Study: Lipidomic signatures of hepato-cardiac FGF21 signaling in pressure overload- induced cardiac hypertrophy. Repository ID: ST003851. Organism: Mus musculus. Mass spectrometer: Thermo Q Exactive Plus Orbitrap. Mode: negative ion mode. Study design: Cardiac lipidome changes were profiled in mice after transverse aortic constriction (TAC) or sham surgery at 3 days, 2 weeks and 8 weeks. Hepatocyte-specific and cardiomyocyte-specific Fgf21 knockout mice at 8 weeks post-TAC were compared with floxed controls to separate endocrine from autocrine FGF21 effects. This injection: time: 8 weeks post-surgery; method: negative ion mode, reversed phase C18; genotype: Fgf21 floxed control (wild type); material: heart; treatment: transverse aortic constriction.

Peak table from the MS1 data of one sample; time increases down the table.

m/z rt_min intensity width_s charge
211.846 9.09 7.2e4 13 -
723.049 9.09 6.2e4 4 -
212.849 9.10 3.1e5 15 -
939.425 9.10 2.5e5 8 -
864.471 9.10 2.2e5 9 1
267.006 9.10 8.0e4 58 -
473.025 9.10 6.1e4 4 -
940.420 9.11 3.5e5 10 -
882.461 9.11 2.5e5 9 1
181.856 9.11 7.7e4 17 -
253.119 9.11 6.7e4 38 -
334.998 9.11 6.3e4 6 -
591.048 9.11 6.0e4 48 -
443.016 9.11 6.0e4 8 -
178.858 9.12 3.8e5 14 -
176.858 9.12 2.0e5 4 -
206.850 9.12 1.7e5 14 -
325.181 9.12 1.2e5 57 -
842.465 9.12 7.8e4 9 -
399.010 9.12 7.5e4 12 -
810.567 9.12 6.1e4 9 -
210.848 9.14 1.9e5 13 -
182.856 9.14 1.7e5 14 -
801.566 9.14 1.6e5 10 1
474.286 9.14 8.2e4 19 -
413.026 9.14 7.8e4 44 -
509.044 9.14 6.7e4 24 -
447.028 9.14 6.4e4 27 -
557.026 9.15 7.4e4 28 -
762.567 9.17 3.6e5 18 1
892.482 9.17 2.8e5 8 1
182.861 9.17 2.3e5 15 -
179.856 9.17 1.2e5 17 -
214.851 9.17 1.2e5 15 -
180.855 9.17 1.0e5 15 -
970.437 9.17 9.7e4 5 -
208.848 9.17 9.5e4 15 -
184.858 9.17 8.6e4 15 -
968.437 9.17 6.9e4 6 1
279.006 9.17 6.6e4 16 -
